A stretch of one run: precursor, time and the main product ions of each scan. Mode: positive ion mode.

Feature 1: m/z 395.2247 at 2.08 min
strong (>30%): 266.124 217.119 155.096 110.075
medium (5-30%): 346.163 345.176 328.144 314.173 302.150 249.102 248.112 245.119 211.141 168.101 123.054 111.077 86.097 83.063 70.064
weak (<5%): 363.188 339.199 322.216 300.139 267.135 244.158 233.107 204.083 199.125

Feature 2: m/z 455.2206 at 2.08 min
strong (>30%): 215.142
medium (5-30%): 358.196 339.244 339.143 338.048 308.092 274.160 266.146 245.115 244.085 241.086 240.088 226.129 216.146 213.096 210.092 209.100 199.108 195.076 180.004 169.131 167.082 156.079 136.082 85.011 84.049
weak (<5%): 276.179 191.092

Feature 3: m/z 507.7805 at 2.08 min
strong (>30%): 474.213 363.177 314.174 266.127 217.119
medium (5-30%): 491.238 475.214 473.231 446.218 364.182 346.158 345.172 342.182 328.694 328.174 300.147 296.165 249.103 246.122 237.119 235.119 218.119 209.102 195.114 191.085 181.095 155.096 110.073

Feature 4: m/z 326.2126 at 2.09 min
strong (>30%): 276.172 229.156 213.126 208.109 183.151 116.071
medium (5-30%): 322.179 321.199 304.172 296.164 252.140 225.136 217.119 215.139 214.130 211.142 209.099 199.109 185.165 184.156 181.097 180.123 172.040 165.135 114.093 86.095 84.046 70.064

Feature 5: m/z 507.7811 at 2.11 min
strong (>30%): 314.173 266.126 217.119
medium (5-30%): 491.240 476.263 475.218 474.217 473.229 446.216 363.179 346.152 345.171 327.161 315.171 286.138 249.101 237.120 235.119 218.125 213.124 209.097 208.108 191.081 181.099 180.116 173.088 155.096 110.074

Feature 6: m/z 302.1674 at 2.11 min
strong (>30%): 244.131 233.130 227.101 197.129 169.136 147.076 136.077 70.067
medium (5-30%): 262.125 261.123 236.143 234.137 228.127 215.114 206.110 199.132 167.097 159.072 152.115 143.093 137.074 130.051 126.053 114.060 102.096 86.096 84.046 72.082

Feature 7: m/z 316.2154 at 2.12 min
strong (>30%): 300.171 102.094
medium (5-30%): 316.212 301.175 255.115 245.135 244.174 227.124 226.156 217.132 203.113 200.042 199.078 183.114 181.098 147.110 146.068 137.036 130.064 128.108 123.119 120.083 116.077 115.038 110.079 94.061 84.078 81.071

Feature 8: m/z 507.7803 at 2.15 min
strong (>30%): 475.215 474.215 473.225 363.180 346.151 345.166 314.171 266.129 217.122 213.128 110.071
medium (5-30%): 491.232 476.248 447.221 446.215 329.161 327.151 302.160 237.117 235.119 209.092 208.103 199.120 197.131 193.105 191.079 171.158 126.053

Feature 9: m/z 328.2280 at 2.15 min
strong (>30%): 230.156 229.156 215.143 183.149
medium (5-30%): 326.128 276.175 222.095 213.121 210.108 208.110 207.101 197.126 194.091 182.120 180.112 180.047 170.095 156.079 146.026 143.093 116.075 115.090 97.090 95.059 86.101 83.059 72.084 70.066

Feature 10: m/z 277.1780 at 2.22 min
strong (>30%): 227.104 211.146 183.151 169.134 147.078 70.065
medium (5-30%): 264.205 244.131 241.155 212.149 197.131 195.150 184.147 170.140 167.151 165.140 151.128 137.070 130.049 127.089 126.056 101.073 98.062 86.097 84.046 71.070
weak (<5%): 198.129 152.110

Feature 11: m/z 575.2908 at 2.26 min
strong (>30%): 428.213 331.163 226.121 217.132
medium (5-30%): 530.284 470.254 430.223 429.222 342.186 332.164 323.166 279.143 246.138 245.133 234.110 227.114 223.160 218.136 216.098 199.129 199.071 195.118 167.115 126.056 120.084
weak (<5%): 477.583 305.168 70.066

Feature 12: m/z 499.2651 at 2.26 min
strong (>30%): 474.206 346.152 217.119
medium (5-30%): 475.215 447.216 446.209 364.180 363.175 347.151 346.053 314.168 302.140 284.182 282.094 267.125 266.122 249.095 229.146 227.113 211.156 209.095 191.084 183.148 181.101 157.132 155.096 110.072 70.069

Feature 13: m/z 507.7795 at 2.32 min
strong (>30%): 474.214 363.179 346.156 314.171 266.128 217.120
medium (5-30%): 491.222 473.226 448.266 446.217 365.178 345.173 329.172 328.696 328.185 327.153 318.157 315.173 277.134 246.121 237.121 213.121 209.095 208.116 199.109 191.085 159.089 116.071

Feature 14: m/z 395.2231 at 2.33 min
strong (>30%): 328.143 266.127 249.098 248.115 221.109 217.119 155.095 110.074 86.095
medium (5-30%): 363.178 345.169 314.174 302.169 286.134 267.134 238.136 235.047 218.128 208.107 199.108 181.107 178.094 176.080 168.007 159.056 156.096 129.102 70.068

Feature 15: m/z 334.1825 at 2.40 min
strong (>30%): 122.057 120.059
medium (5-30%): 334.185 222.114 178.128 148.070 123.115 121.067 95.090
weak (<5%): 309.106 260.136 240.048 226.036 224.028 216.103 201.089 185.146 185.068 184.107 159.091 147.078 146.071 142.066 125.070 124.120 84.079 81.069 79.053

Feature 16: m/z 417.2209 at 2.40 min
strong (>30%): 202.110 155.082 127.088
medium (5-30%): 360.188 274.159 270.127 265.136 263.141 262.135 247.118 246.121 245.125 244.170 229.152 226.132 217.137 216.122 211.147 200.150 171.080 159.064 145.055 120.081 116.068 102.090 81.072 71.070 70.065

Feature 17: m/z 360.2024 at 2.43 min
strong (>30%): 229.157 217.135
medium (5-30%): 295.183 266.165 263.138 248.158 247.137 245.128 239.110 231.154 230.160 218.135 213.085 208.137 201.120 188.991 183.141 177.074 150.132 132.100 130.081 120.089 116.070 107.056 104.053 87.098 86.099 70.069

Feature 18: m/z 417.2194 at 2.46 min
strong (>30%): 155.082 127.090
medium (5-30%): 413.086 308.182 274.152 263.140 254.125 250.077 246.140 245.137 242.097 239.110 233.086 217.134 202.112 187.138 171.111 158.109 156.087 144.086 128.085 125.070 122.934 120.082 116.070 115.091 99.040 70.068

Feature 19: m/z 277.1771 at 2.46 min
strong (>30%): 263.142 239.140 229.152 212.105 211.141 195.074 184.108 183.151 167.084 150.055 125.071 86.099
medium (5-30%): 267.127 266.152 264.137 238.149 230.156 220.154 213.085 201.134 196.065 178.052 153.068 152.083 151.079 146.067 114.060 70.065

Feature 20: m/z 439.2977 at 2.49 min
strong (>30%): 326.210 229.156 211.146 183.151
medium (5-30%): 327.214 230.159 126.057 98.061 86.097 70.066
weak (<5%): 324.232 213.127 212.148 195.111 184.153

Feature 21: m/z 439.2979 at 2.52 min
strong (>30%): 326.209 229.156 211.145 183.151
medium (5-30%): 327.213 230.156 98.062 86.098 70.066
weak (<5%): 328.221 324.224 213.128 212.146 195.113 184.153 126.057 116.070

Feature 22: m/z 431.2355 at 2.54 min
strong (>30%): 216.124
medium (5-30%): 380.191 326.210 285.085 283.141 230.176 229.154 222.085 217.131 204.088 203.137 189.132 188.169 183.148 173.076 170.064 169.165 169.099 166.160 159.068 156.079 124.124 123.120 115.041 113.109 102.090 99.047 84.079

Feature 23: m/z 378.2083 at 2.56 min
strong (>30%): 309.148 229.154 212.103 203.071 167.084 157.060 112.040 86.097
medium (5-30%): 317.166 316.152 310.144 308.166 300.120 298.141 270.151 263.140 239.136 230.162 195.081 184.110 175.074 168.089 159.056 150.053 141.110 139.088 115.049 70.069

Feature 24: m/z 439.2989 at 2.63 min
strong (>30%): 211.147 183.151
medium (5-30%): 326.211 324.235 229.157 212.150 184.154 116.072 86.097 70.066
weak (<5%): 255.171 230.163 167.157 126.058

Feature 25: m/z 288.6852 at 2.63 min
strong (>30%): 223.156 178.134 110.072
medium (5-30%): 251.148 224.161 206.129 116.071 111.076 95.061
weak (<5%): 287.178 234.129 218.123 217.107 207.128 197.095 193.134 183.149 181.152 179.134 157.077 151.118 149.099 138.067 117.075 93.043 84.084 83.061 70.066

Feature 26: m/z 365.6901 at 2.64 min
strong (>30%): 244.167 217.134 167.081 147.114
medium (5-30%): 312.162 277.113 266.134 247.032 246.171 227.144 226.159 215.087 197.122 195.078 182.080 169.084 168.089 139.088 134.074 131.174 130.087 129.110 120.083 104.057 94.068 84.046 70.065
weak (<5%): 181.169

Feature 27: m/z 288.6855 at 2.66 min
strong (>30%): 223.156 178.134 110.073
medium (5-30%): 251.150 224.160 206.133 179.140 116.070 111.077 95.061 86.095
weak (<5%): 252.156 249.150 234.120 233.138 221.154 183.148 161.105 155.092 138.070 135.080 93.049 83.061 70.065

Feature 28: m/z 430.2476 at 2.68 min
strong (>30%): 216.124
medium (5-30%): 430.241 298.203 242.141 217.124 159.068 99.043
weak (<5%): 388.125 383.156 359.209 308.171 288.140 280.151 251.164 243.140 237.084 226.113 223.094 205.099 183.148 176.097 174.076 160.073 155.078 147.086 124.117 115.038 81.072

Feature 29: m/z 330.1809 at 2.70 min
strong (>30%): 298.159 270.166 245.131 217.135 199.115 183.113 169.097 141.103 120.081
medium (5-30%): 316.172 299.170 246.131 228.121 227.108 225.130 218.144 215.111 202.112 170.103 152.094 151.085 132.084 123.118 121.081 91.026 84.043 72.084 70.066

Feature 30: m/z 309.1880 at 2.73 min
strong (>30%): 216.125 202.110 145.050 123.119 120.059
medium (5-30%): 306.897 283.109 258.115 244.175 242.137 219.028 206.129 203.113 187.095 162.078 159.067 153.139 146.073 141.110 122.059 115.043 110.079 102.093 99.045 94.074 85.069 83.059 81.072

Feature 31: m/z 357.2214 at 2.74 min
strong (>30%): 216.125 202.110 154.160
medium (5-30%): 332.283 324.210 306.138 265.147 249.131 243.178 242.147 241.126 240.157 184.086 180.082 172.055 160.071 159.068 155.165 145.053 143.162 143.096 140.147 123.115 116.073 110.094 102.103 99.047 70.032

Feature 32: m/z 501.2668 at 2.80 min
strong (>30%): 337.227 230.117
medium (5-30%): 484.297 476.267 408.182 399.202 390.176 365.219 329.189 302.156 301.194 262.135 261.123 253.140 252.134 245.129 244.160 240.163 233.127 231.113 217.136 213.088 212.104 204.145 183.149 155.085 136.076 70.065

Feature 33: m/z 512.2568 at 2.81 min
strong (>30%): 502.263 359.205 245.132 233.127 230.119 217.134 136.076
medium (5-30%): 508.278 506.271 503.209 430.244 415.206 373.231 365.201 360.209 341.667 337.221 308.663 302.190 284.139 261.124 218.134 183.126 155.077 147.041 120.080 119.053 70.067

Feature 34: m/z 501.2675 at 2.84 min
strong (>30%): 230.115 229.097 183.148 155.083
medium (5-30%): 477.249 476.267 415.201 371.218 365.217 337.226 318.154 301.191 269.161 261.121 252.132 245.128 240.173 233.131 231.113 217.139 213.088 204.147 185.094 184.078 183.082 136.076 133.065 70.066

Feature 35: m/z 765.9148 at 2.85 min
strong (>30%): 229.156
medium (5-30%): 594.326 530.299 399.200 376.224 365.217 337.225 302.151 252.139 230.127 217.135 155.083 127.087
weak (<5%): 512.289 408.195 366.223 284.144 274.153 268.165 253.133 246.137 245.125 233.120 213.087 200.136 184.150 183.146 120.085

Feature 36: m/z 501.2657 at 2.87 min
strong (>30%): 230.115 217.135
medium (5-30%): 484.284 476.254 399.201 390.171 365.218 337.227 329.182 269.169 261.122 252.136 247.148 245.143 240.171 233.126 231.123 229.137 218.145 213.092 184.150 183.149 170.062 155.080 136.078 127.089 120.083 70.065

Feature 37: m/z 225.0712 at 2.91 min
strong (>30%): 207.058 179.061
medium (5-30%): 225.069 208.061 181.072 180.065 178.039 171.061 170.065 159.080 153.052 152.053 127.053
weak (<5%): 209.058 197.068 125.042

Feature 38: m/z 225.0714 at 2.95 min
strong (>30%): 207.058 179.061
medium (5-30%): 208.064 197.089 195.105 181.071 180.065 171.052 154.047 153.044 152.052 135.087
weak (<5%): 209.067 178.042 169.082 166.958 130.035 121.068

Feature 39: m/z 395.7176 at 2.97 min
strong (>30%): 261.124 245.128 233.129 229.154 217.136 155.083 136.078 70.066
medium (5-30%): 381.211 381.049 303.156 302.139 291.145 290.156 286.174 262.123 218.132 209.031 199.123 197.131 154.158 148.075 127.087 124.081 120.083 119.052 91.056 86.090

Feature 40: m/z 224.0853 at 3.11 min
strong (>30%): 207.059 180.063 179.060
medium (5-30%): 224.085 208.063 181.077 170.063 153.050 152.050
weak (<5%): 209.058 197.070 196.090 143.055 130.045 127.061 120.046 94.043

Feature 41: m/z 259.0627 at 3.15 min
strong (>30%): 175.063 159.067
medium (5-30%): 243.149 242.161 232.172 200.077 199.095 196.076 188.072 187.094 186.088 185.076 183.066 173.084 170.053 163.060 162.057 160.076 158.065 147.062 146.058 145.044 142.065 134.052 133.051 130.063 129.051 81.072

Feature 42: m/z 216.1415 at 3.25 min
strong (>30%): 216.140 159.071
medium (5-30%): 172.075 160.070 158.060 130.068
weak (<5%): 186.093 173.081 161.077 149.025 146.060 131.072 92.069

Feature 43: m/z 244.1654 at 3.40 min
strong (>30%): 186.093 172.076 159.070
medium (5-30%): 242.159 214.084 213.105 212.151 197.095 187.060 185.083 184.077 176.057 175.068 167.833 162.061 160.063 158.061 147.063 146.056 144.040 132.037 130.072 105.035

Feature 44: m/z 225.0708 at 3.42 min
strong (>30%): 207.057 179.063
medium (5-30%): 225.068 197.072 180.064 152.053
weak (<5%): 208.060 170.063 153.048

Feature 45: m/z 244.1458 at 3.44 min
strong (>30%): 212.106 172.075 162.055 159.068 158.062
medium (5-30%): 242.152 216.100 213.082 210.092 199.102 198.090 197.082 186.090 185.079 184.020 183.069 177.074 176.068 175.063 174.061 173.080 172.958 170.095 163.065 160.081 146.057 145.051 130.067

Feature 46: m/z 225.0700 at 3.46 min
strong (>30%): 207.056 179.060
medium (5-30%): 225.067 208.058 197.069 180.067 170.058 153.048 152.046
weak (<5%): 171.052 168.080 130.045 129.950 128.039 125.042

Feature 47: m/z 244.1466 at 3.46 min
strong (>30%): 172.076 159.066 158.055 146.059
medium (5-30%): 242.152 217.107 216.116 213.115 212.120 211.086 210.073 200.068 198.088 197.083 196.076 185.090 184.077 183.067 179.094 175.065 174.050 173.092 162.053 160.078 156.095 154.063 144.040 130.059

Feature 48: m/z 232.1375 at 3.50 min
strong (>30%): 230.152 175.064 147.069
medium (5-30%): 226.064 189.079 188.072 186.084 176.069 174.052 172.082 160.074 159.069 146.064 119.077 104.050
weak (<5%): 105.048

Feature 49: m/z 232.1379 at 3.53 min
strong (>30%): 230.156 175.064 159.070
medium (5-30%): 204.156 186.049 176.074 173.081 172.076 148.077 147.064 146.059 113.951
weak (<5%): 163.818

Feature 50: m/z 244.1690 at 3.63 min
strong (>30%): 244.170 159.068
medium (5-30%): 242.158 185.085 184.076 175.064 174.056 173.081 172.077 147.065 146.061
weak (<5%): 215.092 201.079 198.094 188.067 186.083 176.067 168.082 163.060 162.053 161.080 160.072 158.060 145.055 130.069 118.063 104.050

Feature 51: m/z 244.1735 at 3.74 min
strong (>30%): 244.171 159.069
medium (5-30%): 242.154 184.078 173.081 172.075 160.070
weak (<5%): 222.076 198.089 187.059 186.088 185.080 175.064 174.064 168.080 158.061 146.059 145.052 140.875

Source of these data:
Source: Pseudomonas aeruginosa
MS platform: microTOF LC
Genotype: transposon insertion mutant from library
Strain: PA14
Extract: ethyl acetate/methanol
Title: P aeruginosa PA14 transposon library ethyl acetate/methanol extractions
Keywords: proteomics
